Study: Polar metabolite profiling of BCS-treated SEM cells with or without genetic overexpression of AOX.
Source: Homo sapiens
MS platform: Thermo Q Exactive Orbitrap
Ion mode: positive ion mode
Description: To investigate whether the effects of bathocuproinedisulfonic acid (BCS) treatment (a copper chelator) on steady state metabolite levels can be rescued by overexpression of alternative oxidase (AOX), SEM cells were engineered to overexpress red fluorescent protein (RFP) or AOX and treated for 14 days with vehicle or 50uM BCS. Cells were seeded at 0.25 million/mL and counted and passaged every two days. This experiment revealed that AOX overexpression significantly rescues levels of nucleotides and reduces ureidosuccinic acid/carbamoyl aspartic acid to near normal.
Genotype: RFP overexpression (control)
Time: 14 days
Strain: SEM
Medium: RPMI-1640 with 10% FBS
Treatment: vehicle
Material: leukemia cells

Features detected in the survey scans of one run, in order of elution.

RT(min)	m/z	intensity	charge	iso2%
1.90	824.644	4.7e5	-	-
1.90	81.617	3.9e5	-	-
1.90	303.230	3.7e5	-	-
1.90	368.262	3.5e5	-	-
1.90	409.278	3.3e5	-	-
1.90	275.112	2.9e5	-	-
1.90	84.283	2.8e5	-	-
1.90	692.515	2.6e5	-	-
1.90	87.846	2.6e5	-	-
1.90	812.665	2.5e5	-	-
1.90	90.064	2.4e5	-	-
1.90	81.616	2.0e5	-	-
1.90	86.065	1.9e5	-	-
1.93	306.124	5.4e5	-	-
1.93	281.173	5.0e5	-	-
1.93	265.179	4.4e5	-	-
1.93	387.191	4.2e5	-	-
1.93	291.252	3.8e5	-	-
1.93	463.362	3.7e5	-	-
1.93	255.122	3.3e5	-	-
1.93	164.082	3.0e5	-	-
1.93	250.999	2.8e5	-	-
1.93	505.409	2.8e5	-	-
1.93	237.184	2.4e5	-	-
1.93	78.173	2.2e5	-	-
1.95	205.158	6.2e5	-	-
1.95	277.200	6.0e5	-	-
1.95	530.287	5.8e5	-	-
1.95	319.225	5.1e5	-	-
1.95	308.278	4.7e5	-	-
1.95	354.246	4.4e5	-	-
1.95	331.001	4.4e5	-	-
1.95	460.202	4.3e5	-	-
1.95	749.612	4.3e5	-	-
1.95	353.077	3.7e5	-	-
1.95	293.174	3.6e5	-	-
1.95	267.194	3.4e5	-	-
1.95	414.225	2.9e5	-	-
1.95	221.117	2.8e5	-	-
1.95	213.148	2.3e5	-	-
1.95	78.779	2.1e5	-	-
1.95	253.179	1.7e5	-	-
1.97	332.168	5.6e5	-	-
1.97	776.601	5.1e5	-	-
1.97	260.164	5.0e5	-	-
1.97	279.179	4.7e5	-	-
1.97	106.013	4.6e5	-	-
1.97	78.285	3.7e5	-	-
1.97	310.221	3.5e5	-	-
1.97	316.210	3.4e5	-	-
1.97	717.584	3.0e5	-	-
1.97	731.570	2.7e5	-	-
1.97	256.226	2.6e5	-	-
1.97	648.624	2.5e5	-	-
1.97	292.109	2.3e5	-	-
1.97	346.162	1.6e5	-	-
2.00	689.551	5.8e5	-	-
2.00	384.293	5.7e5	-	-
2.00	162.076	5.2e5	-	-
2.00	117.091	5.0e5	-	-
2.00	278.093	5.0e5	-	-
2.00	402.188	4.9e5	-	-
2.00	167.106	4.6e5	-	-
2.00	290.170	4.5e5	-	-
2.00	233.174	3.7e5	-	-
2.00	181.122	2.9e5	-	-
2.00	225.148	2.6e5	-	-
2.00	225.196	2.6e5	-	-
2.00	296.205	2.1e5	-	-
2.00	139.075	2.1e5	-	-
2.00	137.096	1.7e5	-	-
2.00	121.101	1.7e5	-	-
2.02	211.169	6.1e5	-	-
2.02	378.985	5.8e5	-	-
2.02	193.158	5.5e5	-	-
2.02	101.059	5.3e5	-	-
2.02	209.153	5.3e5	-	-
2.02	326.252	4.9e5	-	-
2.02	235.153	4.9e5	-	-
2.02	269.138	3.8e5	-	-
2.02	175.148	3.5e5	-	-
2.02	255.158	2.9e5	-	-
2.02	221.138	2.4e5	-	-
2.02	195.137	2.3e5	-	-
2.02	202.143	2.2e5	-	-
2.02	417.200	2.2e5	-	-
2.02	870.684	2.0e5	-	-
2.02	256.154	2.0e5	-	-
2.02	249.184	2.0e5	-	-
2.02	141.091	1.9e5	-	-
2.02	315.226	1.9e5	-	-
2.02	357.284	1.7e5	-	-
2.02	179.143	1.4e5	-	-
2.05	191.164	4.6e5	-	-
2.05	482.322	3.7e5	-	-
2.05	370.277	3.5e5	-	-
2.05	321.018	2.5e5	-	-
2.05	284.184	2.4e5	-	-
2.05	197.153	2.3e5	-	-
2.05	397.303	2.0e5	-	-
